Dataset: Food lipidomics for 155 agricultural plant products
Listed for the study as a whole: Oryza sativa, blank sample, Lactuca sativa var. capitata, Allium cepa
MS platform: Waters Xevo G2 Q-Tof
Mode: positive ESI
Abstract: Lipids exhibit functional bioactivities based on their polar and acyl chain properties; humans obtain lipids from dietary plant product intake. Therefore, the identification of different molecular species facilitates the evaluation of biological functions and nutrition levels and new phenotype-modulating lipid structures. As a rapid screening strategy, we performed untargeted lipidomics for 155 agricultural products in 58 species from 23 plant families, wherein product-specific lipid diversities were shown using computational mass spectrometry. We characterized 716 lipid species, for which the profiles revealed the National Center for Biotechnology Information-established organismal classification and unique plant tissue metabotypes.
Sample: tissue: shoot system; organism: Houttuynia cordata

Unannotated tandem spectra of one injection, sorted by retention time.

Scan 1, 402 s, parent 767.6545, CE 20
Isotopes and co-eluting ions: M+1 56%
high [over 20%]: m/z 767.6550,596.5120,595.4956,443.3488,417.3386,416.3690,416.3447,415.3582,389.3410,389.3087,388.3340,387.3302,361.3128,199.1689,155.1450
mid [5 to 20%]: m/z 750.6541,749.6415,613.5370,597.5071,595.5309,595.4778,579.4787,570.4984,569.4734,567.4688,441.3592,418.3404,417.3566,413.3538,413.3337,412.3165,390.3538,390.3219,261.1817,227.2023,227.1873

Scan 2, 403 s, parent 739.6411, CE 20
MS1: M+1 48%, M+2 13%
high [over 20%]: m/z 571.4998,570.4884,569.4929,541.4597,361.3181,155.1412
mid [5 to 20%]: m/z 739.6377,721.6353,592.5287,585.5171,570.5189,569.4570,568.4697,556.4634,543.4873,542.4664,532.0833,481.4014,457.3236,445.3736,440.3278,416.3388,415.3770,415.3219,413.3543,389.3360,387.3143,362.3489,361.2985,301.2132,204.0731,171.1139,156.1431,137.1386,137.1304,135.1212

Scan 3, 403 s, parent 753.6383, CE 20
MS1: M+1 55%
high [over 20%]: m/z 581.4954,401.3446,387.3260,376.3292,375.3277,362.3174,361.3089,199.1642
mid [5 to 20%]: m/z 736.6341,735.6194,607.5184,599.4924,582.4954,568.4908,567.4890,567.4647,413.3266,403.3347,402.3497,397.3350,389.3442,388.3323,388.3131,233.1842,213.1854,199.1727,169.1647,155.1410
low [up to 5%]: m/z 583.5065,582.5142,563.4764,555.4695,427.3783,413.3467,363.3175,184.0730

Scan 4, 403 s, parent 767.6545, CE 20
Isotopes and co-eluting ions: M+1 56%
high [over 20%]: m/z 767.6598,595.5276,595.4985,417.3360,416.3584,415.3570,389.3344,387.3271,361.3115,199.1709,155.1434
mid [5 to 20%]: m/z 749.6234,613.5383,597.4771,596.5045,593.4886,577.4991,569.5018,567.4796,552.4654,441.3745,417.4622,417.3699,416.3813,415.3062,413.3463,401.3299,390.3430,390.3136,389.2991,388.3275,362.3075,228.1965,227.2065,183.1788,137.1300

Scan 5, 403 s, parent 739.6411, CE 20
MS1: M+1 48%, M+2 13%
high [over 20%]: m/z 739.6479,721.6473,710.6055,571.5239,571.4842,570.5045,570.4410,569.5046,569.4371,551.4625,541.4635,501.3995,415.3185,413.3434,398.3113,375.3055,361.2979,155.1458,155.1334
mid [5 to 20%]: m/z 585.4570,568.4601,568.3970,567.4924,413.3267,389.3125,387.3335,377.3261,377.3041,362.3260,362.3065,361.3418,325.3109,321.3247,289.1770,185.0924,156.1495

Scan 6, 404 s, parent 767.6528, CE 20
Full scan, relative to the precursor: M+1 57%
high [over 20%]: m/z 595.5088,415.3578,413.3401,389.3473,388.3302,387.3278,361.3206,361.3035,199.1679,155.1451
mid [5 to 20%]: m/z 767.6585,614.5112,597.5026,596.5258,596.4971,594.4941,569.4955,567.4872,567.4692,441.3809,417.3567,417.3330,416.3727,416.3538,415.3090,401.3442,390.3457,389.3258,233.1878,227.2047,200.1743,183.1755,137.1358
low [up to 5%]: m/z 431.3354,362.3210,362.3060

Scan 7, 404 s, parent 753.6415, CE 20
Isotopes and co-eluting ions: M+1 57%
high [over 20%]: m/z 753.6445,582.5007,581.4985,401.3388,387.3244,375.3236,361.3075,264.1957
mid [5 to 20%]: m/z 735.6531,600.5438,581.4760,571.5245,568.4865,567.4943,567.4631,473.4208,428.3249,402.3568,389.3416,388.3362,387.3514,376.3314,362.3151,347.3024,347.2846,233.1859,213.1882,199.1655,184.0809,155.1468,155.1361,149.0946,137.1329
low [up to 5%]: m/z 583.5064,295.2000,259.1978

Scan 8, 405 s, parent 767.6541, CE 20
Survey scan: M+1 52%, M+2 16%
high [over 20%]: m/z 767.6552,596.5105,595.5070,567.4792,441.3802,416.3550,415.3567,389.3355,388.3306,387.3253,361.3134,199.1740,155.1450
mid [5 to 20%]: m/z 749.6473,569.4966,568.4759,442.3741,431.3506,417.3600,416.3740,414.3473,413.3501,413.3298,401.3437,390.3370,389.3542,362.3200,287.1883,233.1836,227.2036,200.1753,199.1594,183.1682,137.1351
low [up to 5%]: m/z 613.5007,361.2858

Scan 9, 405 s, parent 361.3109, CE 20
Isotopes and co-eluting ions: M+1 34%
high [over 20%]: m/z 361.3091
low [up to 5%]: m/z 291.2263,265.1986,260.7704,260.0550,258.2055,250.1788,249.1969,249.1827,237.1927,235.1697,235.1561,225.0066,208.1759,207.1782,207.1627,207.1416,149.1017,149.0641,138.0656,137.1354,137.0690,137.0557,133.1069,133.0645,129.0686,125.0682,125.0614,123.0403,119.0869,110.0690,110.0336,109.0350,109.0246,105.0728,105.0373

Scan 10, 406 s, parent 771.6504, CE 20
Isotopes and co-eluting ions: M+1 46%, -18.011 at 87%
high [over 20%]: m/z 754.6400,753.6528,583.4719,429.3363,375.3232,155.1422
mid [5 to 20%]: m/z 756.4219,753.5944,736.6500,735.6216,599.5414,584.4864,581.5056,581.4773,571.5240,571.4873,570.4422,567.4786,565.4787,565.4503,555.4534,540.4849,445.3603,430.3310,429.3540,415.3365,403.3574,379.3234,362.3110,361.3269,361.3145,361.2953,285.2182,285.1886,226.1598,199.1707

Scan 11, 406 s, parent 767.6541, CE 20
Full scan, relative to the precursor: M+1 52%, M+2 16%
high [over 20%]: m/z 767.6511,595.5095,416.3597,415.3568,389.3428,388.3240,387.3261,361.3100,199.1682,155.1423
mid [5 to 20%]: m/z 749.6519,614.5289,613.5239,596.5096,593.4926,569.4832,568.4761,567.4979,567.4717,441.3723,431.3201,423.3625,414.3404,413.3386,401.3397,390.3473,387.2964,362.3093,361.2924,227.1989,183.1788,183.1692,156.1404,109.1009
low [up to 5%]: m/z 613.5529,159.0879

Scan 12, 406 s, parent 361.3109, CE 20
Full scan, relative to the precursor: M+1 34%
high [over 20%]: m/z 361.3094
mid [5 to 20%]: m/z 109.0282
low [up to 5%]: m/z 315.2982,302.2163,261.2103,249.1858,236.1657,235.1670,207.1881,207.1783,199.0174,189.1774,164.1529,163.0805,155.1471,153.8371,135.0292,131.0856,129.0758,125.0577,124.0405,123.0419,123.0176,121.1007,121.0683,108.0549

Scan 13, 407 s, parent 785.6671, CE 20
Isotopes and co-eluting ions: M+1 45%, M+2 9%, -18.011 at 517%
high [over 20%]: m/z 768.6566,767.6727,767.6324,750.6512,595.5141,580.4935,579.4769,443.3513,389.3443,389.3237,361.3137,184.0740
mid [5 to 20%]: m/z 769.6862,769.6464,768.7088,768.4229,749.6586,749.6314,740.6229,739.6513,739.6118,595.4717,529.4957,430.3431,417.3771,415.3288,407.3642,391.3446,390.3367,362.3083,285.2387,249.2222,243.1788,235.1710,169.1476,155.1465

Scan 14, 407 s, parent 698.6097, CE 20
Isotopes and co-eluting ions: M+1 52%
high [over 20%]: m/z 302.2099
mid [5 to 20%]: m/z 698.6105,303.2132,148.0757
low [up to 5%]: m/z 543.5118,284.2046,146.0602,107.0856

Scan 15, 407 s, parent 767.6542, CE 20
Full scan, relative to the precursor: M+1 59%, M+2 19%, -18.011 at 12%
high [over 20%]: m/z 767.6595,595.5150,595.4896,415.3551,389.3414,388.3238,387.3245,361.3127,199.1709,155.1448
mid [5 to 20%]: m/z 749.6527,596.5112,586.4863,569.5074,569.4805,568.4797,567.4854,441.3755,441.3497,431.3491,417.3644,416.3601,416.3410,413.3333,401.3396,397.3511,390.3426,377.3334,375.3219,362.3190,259.2061,227.2106,227.1976,183.1739,109.1014,109.0930

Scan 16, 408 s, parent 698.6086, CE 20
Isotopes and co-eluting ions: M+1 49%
high [over 20%]: m/z 302.2110
mid [5 to 20%]: m/z 303.2154,172.0663,148.0771
low [up to 5%]: m/z 698.6011,543.5145,335.3001,284.2051,146.0623

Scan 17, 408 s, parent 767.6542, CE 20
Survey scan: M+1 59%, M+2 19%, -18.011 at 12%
high [over 20%]: m/z 767.6448,597.4919,596.5080,595.5115,567.4728,443.3823,416.3589,415.3582,413.3433,389.3475,388.3309,387.3342,387.3174,361.3077,199.1709,155.1427
mid [5 to 20%]: m/z 750.6337,613.5353,613.5061,595.4883,571.4938,569.4917,555.4801,459.3792,442.3618,441.3692,390.3426,389.3124,363.3193,362.3147,309.2364,227.2028,200.1711,165.1699,155.0753,137.1347

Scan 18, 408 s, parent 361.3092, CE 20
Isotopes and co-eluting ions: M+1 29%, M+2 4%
high [over 20%]: m/z 361.3075
low [up to 5%]: m/z 354.7563,352.8192,347.9534,335.3678,317.2303,250.1926,235.2063,235.1617,224.7835,207.1783,207.1593,189.1258,145.1015,143.0900,137.0677,137.0514,136.0566,135.0843,123.0428,121.1104,119.0949,111.0317,110.1203,110.0290,109.1021,109.0309,108.0448,107.0474,105.0691

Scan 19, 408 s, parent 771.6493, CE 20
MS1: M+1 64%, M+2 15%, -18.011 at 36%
high [over 20%]: m/z 754.6393,753.6381,735.6369,583.4863,581.4961,565.4565,429.3497,375.3380,375.3044,361.3066,155.1391,151.1106
mid [5 to 20%]: m/z 755.6503,737.6281,736.6453,694.6365,599.5460,585.4965,582.4878,572.5374,569.4464,567.4902,566.4795,551.4445,537.4803,431.3718,430.3481,429.3245,417.3610,415.3284,415.3082,403.3525,376.3306,362.3200,200.1759,155.1466

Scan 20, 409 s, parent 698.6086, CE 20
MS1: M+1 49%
high [over 20%]: m/z 302.2121
mid [5 to 20%]: m/z 303.2186,303.1993,284.1968,148.0786
low [up to 5%]: m/z 543.4798,514.5838,305.7442,304.2234,274.1652,155.1467,146.0650,120.0827

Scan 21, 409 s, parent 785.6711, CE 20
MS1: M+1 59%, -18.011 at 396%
high [over 20%]: m/z 768.6597,768.5420,767.6850,767.6476,598.4949,597.4787,595.5203,579.4707,485.3602,485.2976,443.3458,425.3642,415.3159,389.3442,361.3123,184.0710,183.1753,155.1378
mid [5 to 20%]: m/z 783.6774,769.6442,767.6023,750.6384,749.6365,483.3875,457.3323,444.3641,429.3337,417.3654,413.3518,397.3585,388.3329,375.3232,289.2557,251.1976,237.1640,184.0796

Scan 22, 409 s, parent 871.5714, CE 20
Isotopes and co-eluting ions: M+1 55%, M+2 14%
high [over 20%]: m/z 871.5781,594.2700,593.2755,592.2797,533.2429
mid [5 to 20%]: m/z 795.6834,534.2571,534.2254
low [up to 5%]: m/z 809.6888,730.6838,729.6618,614.5587,596.5269,596.2711,595.2985,595.2706,594.3044,535.2543,485.3800,462.2474,425.7636,184.0775

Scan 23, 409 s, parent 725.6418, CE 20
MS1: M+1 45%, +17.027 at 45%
high [over 20%]: m/z 572.5103,571.5074,417.3350
mid [5 to 20%]: m/z 573.5145,544.4758,543.4867,543.4668,446.3722,445.3755,445.3565,401.3516
low [up to 5%]: m/z 446.3491,418.3475,418.3322,155.1413

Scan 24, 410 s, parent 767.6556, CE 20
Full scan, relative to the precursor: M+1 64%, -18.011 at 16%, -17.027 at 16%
high [over 20%]: m/z 595.5219,570.5076,569.4853,415.3635,415.3442,413.3490,389.3438,387.3226,361.3037,199.1683,155.1453
mid [5 to 20%]: m/z 750.6724,749.6415,613.5369,597.5260,596.5208,595.4868,588.2432,571.4882,571.4637,567.4943,567.4700,442.3884,442.3698,441.3701,417.3585,416.3632,416.3356,390.3509,390.3328,389.3114,362.3271,333.2826,285.1791,243.2100,109.0984

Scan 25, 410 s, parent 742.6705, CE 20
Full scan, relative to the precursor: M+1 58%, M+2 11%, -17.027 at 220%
high [over 20%]: m/z 572.5141,571.5073,543.4836
mid [5 to 20%]: m/z 560.8198,445.3827,445.3630,417.3360
low [up to 5%]: m/z 573.5227,572.8143,544.4925,544.4659,446.3824,446.3571,427.3253,418.3425

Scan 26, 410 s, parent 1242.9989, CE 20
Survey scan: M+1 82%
high [over 20%]: m/z 1243.0059,576.4940,575.5033
mid [5 to 20%]: m/z 603.5345,576.5193
low [up to 5%]: m/z 1240.9819,1090.8668,1089.8768,1088.9011,1088.8455,1060.8271,604.5330,577.5130,573.4751,514.3851,360.2455,332.1934

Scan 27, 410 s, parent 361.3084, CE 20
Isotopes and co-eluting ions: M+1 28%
high [over 20%]: m/z 361.3099
mid [5 to 20%]: m/z 249.1828,235.1601,179.1434,149.0603
low [up to 5%]: m/z 321.0958,278.2236,263.2020,245.1275,245.0101,207.1861,156.8062,148.0833,133.1026,123.0313,109.1073,108.0911,105.0668

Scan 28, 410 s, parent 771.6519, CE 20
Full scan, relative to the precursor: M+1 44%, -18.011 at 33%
high [over 20%]: m/z 754.6258,753.6319,581.5168,415.3153,375.3232,363.3156,361.3137,155.1455
mid [5 to 20%]: m/z 755.6438,753.6849,752.6929,739.6107,597.5040,583.4767,581.4864,573.4879,570.4583,567.4875,565.4492,556.4976,555.4698,553.4957,457.3438,445.3773,445.3506,429.3372,429.2958,417.3698,416.3134,415.3380,413.3563,389.3217,261.1765,169.1598,155.1369,119.0928

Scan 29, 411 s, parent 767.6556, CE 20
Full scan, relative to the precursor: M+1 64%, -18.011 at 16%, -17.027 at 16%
high [over 20%]: m/z 767.6590,595.5092,415.3592,390.3418,389.3418,387.3227,362.3145,361.3085,199.1704
mid [5 to 20%]: m/z 613.5198,597.5172,596.5150,581.4656,567.4839,441.3757,417.3759,416.3606,401.3272,375.3211,155.1440
low [up to 5%]: m/z 749.6317,593.5011,585.4973,569.4971,568.4844,416.3812,415.3022,413.3430,389.3013,388.3369,388.3188,363.3196,227.2029,225.1590,183.1845,109.1015

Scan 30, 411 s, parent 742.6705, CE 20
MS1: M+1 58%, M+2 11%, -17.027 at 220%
high [over 20%]: m/z 572.5076,571.5086,543.4802
mid [5 to 20%]: m/z 573.5190,544.4717,445.3686,417.3270
low [up to 5%]: m/z 725.6340,577.4821,545.4659,544.5002,432.3535,418.3468,417.3501,415.3375,387.3283,206.0957,131.0869

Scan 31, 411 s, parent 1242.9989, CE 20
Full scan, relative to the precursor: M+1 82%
high [over 20%]: m/z 1242.9900,576.4997,575.5078,575.4871
mid [5 to 20%]: m/z 1090.8835,1089.8634,1088.8677,1065.0474,1060.8359,668.5104,604.5382,603.5215,240.2485
low [up to 5%]: m/z 1240.9536,1087.8478,1004.7819,976.7706,906.6885,888.2954,669.5123,640.4788,603.5566,601.5028,599.7902,576.6300,573.4683,514.3691,512.3641,487.3288,337.2814,337.2637,319.2825,239.2365

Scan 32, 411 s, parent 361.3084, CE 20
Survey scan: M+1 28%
high [over 20%]: m/z 361.3098
mid [5 to 20%]: m/z 235.1811,123.0415
low [up to 5%]: m/z 262.9397,235.1653,207.1706,192.0630,187.1553,149.0847,136.0541,135.1151,109.0320

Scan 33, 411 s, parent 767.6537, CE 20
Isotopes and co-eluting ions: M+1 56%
high [over 20%]: m/z 596.5150,595.5104,415.3566,390.3400,389.3390,387.3260,362.3125,361.3093,199.1690
mid [5 to 20%]: m/z 767.6561,749.6498,613.5319,567.4756,441.3668,416.3608,413.3422,388.3289,375.3275,227.1990,155.1435
low [up to 5%]: m/z 614.5260,597.5139,593.4847,569.4948,568.5093,553.4914,417.3630,402.3382,401.3424,395.3287,375.3071,374.9964,363.3190,261.1864,233.1941,200.1720

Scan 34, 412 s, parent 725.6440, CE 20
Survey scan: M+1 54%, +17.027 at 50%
high [over 20%]: m/z 572.5099,571.5089,543.4766,417.3307
mid [5 to 20%]: m/z 573.5048,544.4890,543.4469,445.3852,445.3605
low [up to 5%]: m/z 573.5273,572.4570,557.4799,555.4742,545.4743,544.4566,533.0674,446.3727,433.3581,389.3337,389.0856,291.2281,155.1504,121.0953

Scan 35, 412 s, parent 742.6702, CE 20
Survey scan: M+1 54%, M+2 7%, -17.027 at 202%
high [over 20%]: m/z 572.5090,571.5068,543.4736
mid [5 to 20%]: m/z 573.5119,572.4734,544.5047,544.4714,445.3622,417.3335
low [up to 5%]: m/z 526.4431,418.3467,344.2617,263.2142

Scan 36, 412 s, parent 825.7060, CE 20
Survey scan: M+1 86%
high [over 20%]: m/z 781.6678,768.6648,767.6519,579.4558,415.3588,415.3304,390.3479,389.3391,387.3179,375.3217,362.3099,361.3070
mid [5 to 20%]: m/z 825.6982,806.6071,781.5803,767.6858,763.6415,598.5040,598.4827,596.5117,595.5295,595.4998,593.4956,569.4977,391.3535,390.3289,389.3570,388.3364,376.3227,362.3231,361.2469,261.1786,227.2041,199.1766,199.1617,155.1435

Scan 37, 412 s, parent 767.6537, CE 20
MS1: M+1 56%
high [over 20%]: m/z 596.5122,595.5084,415.3561,390.3439,389.3426,387.3259,361.3110,199.1684
mid [5 to 20%]: m/z 767.6564,614.5039,567.4810,441.3709,416.3640,416.3448,413.3410,388.3250,375.3233,362.3130,227.2015,199.1574,155.1432
low [up to 5%]: m/z 749.6520,613.5272,613.5017,593.5073,569.4937,568.4795,431.3441,417.3637,401.3422,391.3413,388.3434,363.3259,200.1749,183.1780,115.0625

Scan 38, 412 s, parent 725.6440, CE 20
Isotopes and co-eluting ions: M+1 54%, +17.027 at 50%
high [over 20%]: m/z 572.5094,571.5250,571.4995,543.4812,445.3801,417.3313
mid [5 to 20%]: m/z 573.5126,555.4819,544.4683,543.4561,446.3894,418.3432,417.3462,361.2858,344.3403,263.2041
low [up to 5%]: m/z 707.6383,648.5571,570.4985,557.4839,545.4700,544.5110,544.4067,446.3609,431.3637,427.3460,401.3542,399.3512,389.3387,369.2831,291.2043,277.2186,273.1995,228.1696,159.0850,157.1075

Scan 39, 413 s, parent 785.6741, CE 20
high [over 20%]: m/z 768.6625,767.6529,749.6263,597.4879,573.5221,389.3470,361.3108,260.1944
mid [5 to 20%]: m/z 769.6792,739.6536,719.6570,613.5422,613.5140,598.4851,595.5103,570.4937,569.4696,552.4311,551.5038,543.4675,415.3352,415.3210,405.3346,391.3461,389.3195,387.2974,261.1808,251.1911,235.1698,235.1602,184.0740,183.1723,175.0788,155.1501,109.1026,105.0665

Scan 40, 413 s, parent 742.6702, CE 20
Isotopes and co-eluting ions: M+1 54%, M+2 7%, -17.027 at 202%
high [over 20%]: m/z 572.5153,571.5208,571.4974,543.4686,541.5151
mid [5 to 20%]: m/z 572.5399,572.4951,545.4792,544.4854,543.4916,445.3824,445.3535,419.3589,417.3417,415.3567,361.2998,263.2107
low [up to 5%]: m/z 708.6654,680.5903,574.5185,573.5074,573.0378,571.4017,553.4783,544.4556,515.4802,446.3765,444.3600,418.3355,399.3658,369.3405,301.2426,293.2939,155.1416,131.0889,130.1347
